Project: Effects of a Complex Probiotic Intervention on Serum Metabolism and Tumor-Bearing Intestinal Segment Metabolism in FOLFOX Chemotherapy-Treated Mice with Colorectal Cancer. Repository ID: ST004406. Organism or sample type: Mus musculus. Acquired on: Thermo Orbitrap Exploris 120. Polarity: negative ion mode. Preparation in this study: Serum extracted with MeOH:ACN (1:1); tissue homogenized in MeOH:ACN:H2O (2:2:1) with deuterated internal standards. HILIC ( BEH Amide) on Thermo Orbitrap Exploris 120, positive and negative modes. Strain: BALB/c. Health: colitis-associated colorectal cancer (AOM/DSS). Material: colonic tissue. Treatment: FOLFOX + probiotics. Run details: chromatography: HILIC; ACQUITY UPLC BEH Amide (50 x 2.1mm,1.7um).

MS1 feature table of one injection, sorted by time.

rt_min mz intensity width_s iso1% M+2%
1.15 694.664 4.5e5 7 - -
1.15 197.972 3.9e5 7 - -
1.15 89.969 3.3e5 7 - -
1.15 872.007 2.9e5 7 - -
1.15 144.969 2.8e5 9 - -
1.15 783.004 2.7e5 7 - -
1.15 834.009 2.2e5 4 - -
1.15 874.670 2.0e5 5 - -
1.15 840.667 1.9e5 13 - -
1.15 498.988 1.9e5 5 - -
1.15 279.005 1.8e5 5 - -
1.15 676.997 1.8e5 5 - -
1.15 802.002 1.7e5 14 - -
1.15 301.981 1.7e5 3 - -
1.15 354.984 1.7e5 7 - -
1.15 640.996 1.6e5 4 - -
1.15 517.987 1.6e5 5 - -
1.15 660.660 1.5e5 5 - -
1.15 155.865 1.4e5 34 - -
1.15 640.329 1.4e5 4 - -
1.15 765.337 1.3e5 4 - -
1.15 801.337 1.3e5 13 - -
1.15 409.983 1.2e5 3 - -
1.16 696.662 3.0e5 5 - -
1.16 874.003 2.1e5 6 - -
1.16 730.000 1.7e5 7 - -
1.16 1048.686 1.6e5 13 - -
1.16 641.661 1.6e5 5 - -
1.16 1055.344 1.4e5 5 - -
1.17 257.077 2.3e5 9 - -
1.17 1014.014 2.0e5 4 - -
1.17 1105.017 2.0e5 13 - -
1.17 153.868 1.9e5 16 - -
1.17 731.997 1.5e5 5 - -
1.18 1015.346 2.3e5 13 - -
1.18 1014.683 2.1e5 10 - -
1.18 946.506 1.9e5 6 - -
1.18 943.343 1.2e5 6 - -
1.19 980.677 3.2e5 13 - -
1.19 1033.015 1.6e5 13 - -
1.19 1104.018 1.4e5 5 - -
1.19 1105.519 1.1e5 6 - -
1.20 978.679 2.7e5 12 - -
1.20 365.208 2.1e5 7 - -
1.20 1035.677 1.7e5 8 - -
1.20 261.054 1.5e5 6 - -
1.20 197.807 1.2e5 4 - -
1.20 230.013 1.1e5 5 - -
1.21 410.085 4.7e5 5 - -
1.21 279.011 4.0e5 6 - -
1.21 288.618 2.2e5 6 - -
1.21 1032.352 2.0e5 9 - -
1.21 303.012 1.9e5 11 - -
1.21 245.092 1.7e5 11 - -
1.21 248.034 1.3e5 5 - -
1.22 259.021 1.1e6 7 - -
1.22 369.226 7.2e5 8 - -
1.22 172.004 6.9e5 6 - -
1.22 208.001 5.5e5 5 - -
1.22 225.993 5.5e5 7 - -
1.22 154.036 4.3e5 7 - -
1.22 943.510 3.7e5 13 - -
1.22 199.001 3.7e5 8 - -
1.22 163.840 3.3e5 20 - -
1.22 174.001 3.2e5 5 - -
1.22 228.977 3.1e5 9 - -
1.22 276.028 2.9e5 6 - -
1.22 229.008 2.8e5 8 - -
1.22 245.077 2.7e5 5 - -
1.22 198.017 2.7e5 17 - -
1.22 198.026 2.5e5 6 - -
1.22 329.151 2.4e5 17 - -
1.22 1049.350 2.4e5 13 - -
1.22 124.971 2.4e5 8 - -
1.22 112.012 1.9e5 7 - -
1.22 902.574 1.7e5 3 - -
1.22 205.035 1.7e5 35 - -
1.22 574.477 1.7e5 5 - -
1.22 387.193 1.7e5 7 - -
1.22 488.090 1.7e5 6 - -
1.22 164.839 1.7e5 18 - -
1.22 288.921 1.6e5 6 - -
1.22 406.206 1.6e5 11 - -
1.22 858.549 1.5e5 4 - -
1.22 948.007 1.5e5 13 - -
1.22 945.261 1.5e5 9 89 -
1.22 194.056 1.4e5 6 - -
1.22 130.014 1.4e5 5 - -
1.22 1077.021 1.4e5 9 - -
1.22 340.079 1.4e5 7 - -
1.22 128.892 1.3e5 9 - -
1.22 137.010 1.3e5 5 - -
1.22 786.998 1.2e5 10 - -
1.22 160.025 1.2e5 5 - -
1.24 92.025 1.0e6 7 - -
1.24 240.019 9.2e5 6 - -
1.24 261.018 4.6e5 6 - -
1.24 211.108 4.3e5 9 - -
1.24 1052.679 4.1e5 11 - -
1.24 205.028 3.5e5 8 - -
1.24 837.503 3.2e5 14 73 -
1.24 277.013 2.8e5 7 - -
1.24 407.200 2.6e5 9 - -
1.24 124.988 2.0e5 11 - -
1.24 211.000 2.0e5 30 - -
1.24 193.024 1.8e5 6 - -
1.24 573.482 1.7e5 8 - -
1.24 295.069 1.7e5 6 - -
1.24 1160.020 1.6e5 9 - -
1.24 736.527 1.3e5 4 - -
1.24 228.973 1.3e5 6 - -
1.24 148.028 1.2e5 3 - -
1.24 209.998 1.2e5 5 - -
1.25 1051.347 4.1e5 13 - -
1.25 1053.343 3.6e5 7 - -
1.25 1050.681 3.5e5 14 - -
1.25 982.007 2.7e5 13 - -
1.25 215.032 2.6e5 20 - -
1.25 1054.675 2.3e5 11 - -
1.25 978.015 2.2e5 13 - -
1.25 1033.680 2.0e5 12 - -
1.25 208.974 1.6e5 7 - -
1.25 497.657 1.5e5 6 - -
1.26 980.011 4.3e5 13 - -
1.26 982.675 2.6e5 13 - -
1.26 743.521 1.9e5 5 - -
1.26 1011.264 1.9e5 11 77 52
1.26 1034.344 1.9e5 13 - -
1.26 1017.014 1.9e5 4 - -
1.26 1078.016 1.8e5 11 103 -
1.26 134.989 1.8e5 5 - -
1.26 243.027 1.8e5 7 - -
1.26 228.980 1.6e5 18 - -
1.26 1035.011 1.6e5 5 - -
1.26 778.548 1.6e5 9 - -
1.26 1065.268 1.4e5 13 - -
1.26 1080.013 1.4e5 11 - -
1.26 932.760 1.1e5 7 - -
1.26 930.258 1.1e5 5 - -
1.27 946.505 2.6e5 5 108 -
1.27 836.506 2.6e5 9 - -
1.27 145.002 1.9e5 9 - -
1.27 1052.514 1.8e5 5 - -
1.27 315.208 1.6e5 17 - -
1.27 282.085 1.5e5 4 - -
1.27 200.998 1.3e5 9 - -
1.27 783.670 1.3e5 5 - -
1.28 214.020 3.3e5 11 - -
1.28 931.258 1.8e5 8 73 -
1.28 875.335 1.7e5 3 - -
1.28 697.992 1.4e5 3 - -
1.29 1016.677 2.7e5 14 - -
1.29 942.513 2.2e5 13 172 -
1.29 944.759 1.7e5 7 - -
1.29 1010.264 1.6e5 4 76 -
1.29 874.005 1.6e5 5 - -
1.29 1011.766 1.4e5 3 105 -
1.29 925.677 1.2e5 14 - -
1.30 944.009 5.9e5 5 70 -
1.30 1105.519 1.6e5 3 87 -
1.30 1014.013 1.5e5 7 - -
1.30 1077.518 1.5e5 5 - -
1.30 130.957 1.4e5 3 - -
1.30 292.069 1.1e5 5 - -
1.31 945.507 3.7e5 6 - -
1.31 839.500 2.6e5 3 - -
1.31 981.342 2.5e5 14 - -
1.31 1017.342 1.8e5 15 - -
1.31 1079.515 1.6e5 7 - -
1.31 1012.760 1.4e5 4 - -
1.31 784.002 1.3e5 7 - -
1.31 731.997 1.1e5 3 - -
1.32 167.017 2.5e5 8 - -
1.32 1051.512 1.3e5 5 - -
1.32 927.008 1.3e5 5 - -
1.32 500.321 1.1e5 3 - -
1.33 236.092 8.3e5 3 - -
1.33 129.996 7.6e5 2 - -
1.33 339.208 2.7e5 11 - -
1.33 317.224 2.3e5 17 - -
1.35 353.232 1.3e6 5 21 -
1.35 221.029 1.3e6 13 - -
1.35 793.532 1.2e6 8 - -
1.35 405.203 8.0e5 4 - -
1.35 311.221 6.5e5 4 - -
1.35 321.093 6.0e5 2 - -
1.35 267.072 4.6e5 8 - -
1.35 132.900 3.2e5 11 - -
1.35 112.896 3.1e5 5 - -
1.35 370.230 2.6e5 4 - -
1.35 257.067 2.5e5 5 - -
1.35 248.092 2.4e5 9 - -
1.35 198.026 2.0e5 5 - -
1.35 597.303 2.0e5 7 - -
1.35 197.092 1.3e5 20 - -
1.35 130.889 1.2e5 4 - -
1.36 774.540 1.5e6 21 40 -
1.36 770.528 1.4e6 7 41 77
1.36 208.028 1.4e6 7 - -
1.36 277.155 1.4e6 3 - -
1.36 764.518 9.1e5 19 - -
1.36 147.029 8.2e5 36 - -
1.36 135.894 7.0e5 9 - -
1.36 776.555 6.8e5 21 - -
1.36 788.519 6.7e5 21 - -
1.36 819.547 6.4e5 13 - -
1.36 166.013 5.7e5 5 - -
1.36 780.563 5.7e5 5 60 -
1.36 135.970 5.2e5 22 - -
1.36 161.008 5.2e5 9 - -
1.36 75.008 5.1e5 40 - -
1.36 528.271 5.0e5 7 - -
1.36 300.072 4.7e5 11 - -
1.36 572.479 4.7e5 16 - -
1.36 276.027 3.8e5 34 - -
1.36 183.015 3.4e5 34 - -
1.36 140.986 3.3e5 13 - -
1.36 902.576 3.0e5 4 66 -
1.36 329.084 2.8e5 5 - -
1.36 869.562 2.0e5 7 - -
1.36 886.582 1.9e5 3 - -
1.36 137.891 1.9e5 11 - -
1.36 824.493 1.7e5 7 - -
1.36 218.081 1.7e5 3 - -
1.36 261.054 1.7e5 5 - -
1.36 286.924 1.6e5 4 - -
1.36 225.996 1.3e5 9 - -
1.37 738.505 1.0e6 21 - -
1.37 306.056 8.6e5 7 - -
1.37 119.946 8.1e5 13 - -
1.37 418.225 7.6e5 5 - -
1.37 137.035 5.0e5 4 - -
1.37 871.579 4.2e5 13 - -
1.37 783.515 4.0e5 24 - -
1.37 416.227 3.9e5 4 - -
1.37 843.547 3.6e5 9 - -
1.37 199.037 3.3e5 5 - -
1.37 98.020 2.9e5 5 - -
1.37 248.034 2.7e5 4 - -
1.37 121.944 2.6e5 15 - -
1.37 785.503 2.5e5 23 - -
1.37 413.055 2.5e5 6 - -
1.37 356.074 1.8e5 5 - -
1.37 873.592 1.7e5 10 - -
1.37 474.074 1.4e5 8 - -
1.37 245.092 1.2e5 8 - -
1.37 137.917 1.2e5 7 - -
1.37 832.499 1.2e5 5 - -
1.37 206.020 1.2e5 23 - -
1.38 189.003 1.1e6 11 - -
1.38 847.577 6.0e5 15 67 -
1.38 156.004 3.6e5 36 - -
1.38 84.009 3.4e5 45 - -
1.38 135.920 3.0e5 15 - -
1.38 96.969 2.6e5 11 - -
1.38 118.969 1.9e5 17 - -
1.38 760.524 1.7e5 24 - -
1.38 315.001 1.6e5 9 - -
1.39 786.505 1.0e6 19 55 -
1.39 137.986 8.1e5 15 - -
1.39 572.241 5.3e5 4 27 -
1.39 206.081 4.6e5 5 - -
1.39 137.024 4.4e5 5 - -
1.39 517.282 4.4e5 4 24 -
1.39 98.020 3.9e5 9 - -
1.39 324.038 3.8e5 5 - -
1.39 588.215 3.5e5 4 - -
1.39 289.616 3.1e5 4 - -
1.39 193.071 2.3e5 7 - -
1.39 292.012 2.2e5 4 - -
1.39 590.212 2.1e5 3 - -
1.39 599.260 1.4e5 3 - -
1.39 105.019 1.2e5 11 - -
1.39 840.470 1.2e5 3 - -
1.39 213.087 1.2e5 6 - -
1.40 578.244 7.1e5 5 27 -
1.40 739.508 5.1e5 19 - -
1.40 328.096 3.2e5 3 - -
1.40 237.007 2.2e5 14 - -
1.40 254.032 2.1e5 44 - -
1.40 432.222 2.0e5 8 - -
1.40 881.516 2.0e5 21 - -
1.40 194.056 1.9e5 38 - -
1.40 176.980 1.5e5 18 - -
1.40 852.501 1.4e5 5 - -
1.40 180.077 1.4e5 20 - -
1.40 192.989 1.3e5 7 - -
1.40 529.274 1.2e5 5 - -
1.41 117.019 1.5e6 34 - -
1.41 116.972 4.9e5 15 - -
1.41 471.240 4.8e5 8 29 -
1.41 295.608 3.8e5 4 29 -
1.41 189.112 3.3e5 3 - -
1.41 759.516 1.8e5 25 - -
1.41 156.066 1.6e5 31 - -
1.41 574.477 1.2e5 15 - -
1.41 326.109 1.2e5 7 - -
1.42 251.077 9.8e5 5 - -
1.42 146.965 9.6e5 22 - -
1.42 162.939 2.1e5 23 - -
1.42 506.286 1.8e5 7 - -
1.42 287.054 1.7e5 3 - -
1.42 850.596 1.7e5 19 - -
1.42 192.958 1.6e5 24 - -
1.42 251.015 1.5e5 23 - -
1.42 894.610 1.4e5 9 - -
1.42 122.024 1.4e5 22 - -
1.43 190.035 1.4e6 34 - -
1.43 740.521 1.2e6 22 37 -
1.43 79.957 9.4e5 43 - -
1.43 267.080 1.9e5 7 - -
1.43 96.009 1.2e5 16 - -
1.44 165.019 3.8e5 9 - -
1.44 261.133 2.5e5 7 - -
1.44 132.946 1.4e5 19 - -
1.44 465.302 1.3e5 19 - -
1.44 419.213 1.3e5 3 - -
1.44 857.514 1.3e5 17 - -
1.44 85.004 1.2e5 14 - -
1.46 210.043 2.9e5 5 - -
1.46 226.984 2.1e5 9 - -
1.46 904.555 1.6e5 3 - -
1.46 892.602 1.2e5 7 - -
1.47 193.013 1.2e6 5 - -
1.47 164.021 9.2e5 4 - -
1.47 129.055 8.0e5 18 - -
1.47 102.019 6.6e5 33 - -
1.47 97.004 6.2e5 9 - -
1.47 259.042 5.1e5 4 - -
1.47 114.019 4.2e5 35 - -
1.47 195.010 3.7e5 5 - -
1.47 924.581 3.3e5 5 57 59
1.47 880.556 3.1e5 5 54 -
1.47 356.217 2.2e5 3 - -
1.47 908.584 2.0e5 5 58 -
1.47 140.010 1.6e5 5 - -
1.47 88.012 1.3e5 18 - -
1.47 373.970 1.2e5 7 - -
1.47 182.988 1.1e5 17 - -
1.48 287.610 1.4e6 5 29 -
1.48 114.030 5.7e5 5 - -
1.48 339.057 5.6e5 5 - -
1.48 220.031 4.6e5 5 - -
1.48 188.035 2.4e5 18 - -
1.48 158.033 2.3e5 5 - -
1.48 155.983 2.2e5 18 - -
1.48 214.995 2.0e5 4 - -
1.48 416.209 1.9e5 4 - -
1.48 952.586 1.9e5 5 85 51
1.48 510.251 1.9e5 4 - -
1.48 245.012 1.8e5 3 - -
1.48 948.581 1.7e5 5 - -
1.48 146.024 1.6e5 32 - -
1.48 809.503 1.5e5 17 - -
1.48 357.996 1.5e5 9 - -
1.48 890.595 1.5e5 3 - -
1.48 916.612 1.4e5 4 - -
1.48 477.280 1.4e5 21 - -
1.48 256.067 1.4e5 3 - -
1.48 315.173 1.3e5 3 - -
1.48 979.608 1.1e5 3 93 -
1.49 237.054 1.4e6 4 - -
1.49 112.985 9.2e5 70 - -
1.49 94.980 5.4e5 34 - -
1.49 117.928 2.4e5 24 - -
1.49 906.571 1.7e5 5 - -
1.49 239.039 1.2e5 3 - -
1.50 181.050 9.3e5 5 - -
1.50 163.039 2.3e5 19 - -
1.50 101.034 2.0e5 23 - -
1.50 898.542 1.9e5 21 - -
1.50 914.539 1.4e5 19 - -
1.50 234.062 1.1e5 7 - -
1.50 866.588 1.1e5 7 - -
1.51 698.510 4.7e5 28 - -
1.51 192.066 3.8e5 4 - -
1.51 174.022 3.5e5 5 - -
1.51 164.057 3.0e5 5 - -
1.51 371.242 2.3e5 6 - -
1.51 807.586 1.2e5 15 - -
1.52 816.574 7.6e5 19 54 -
1.52 840.574 4.4e5 17 50 -
1.52 807.516 2.6e5 24 - -
1.52 829.530 2.2e5 19 76 -
1.52 843.599 1.7e5 14 - -
1.52 805.531 1.2e5 10 - -
1.53 868.604 6.2e5 17 60 -
1.53 162.041 3.3e5 8 - -
1.53 113.035 1.2e5 23 - -
1.54 412.147 2.9e5 4 - -
1.54 305.054 2.6e5 6 - -
1.56 243.170 8.0e5 8 - -
1.56 374.174 6.3e5 5 - -
1.56 410.150 6.1e5 5 - -
1.56 437.169 6.0e5 5 21 -
1.56 789.503 5.7e5 30 - -
1.56 778.572 4.1e5 28 - -
1.56 842.588 2.9e5 18 - -
1.56 263.139 2.8e5 6 - -
1.56 277.050 2.7e5 19 - -
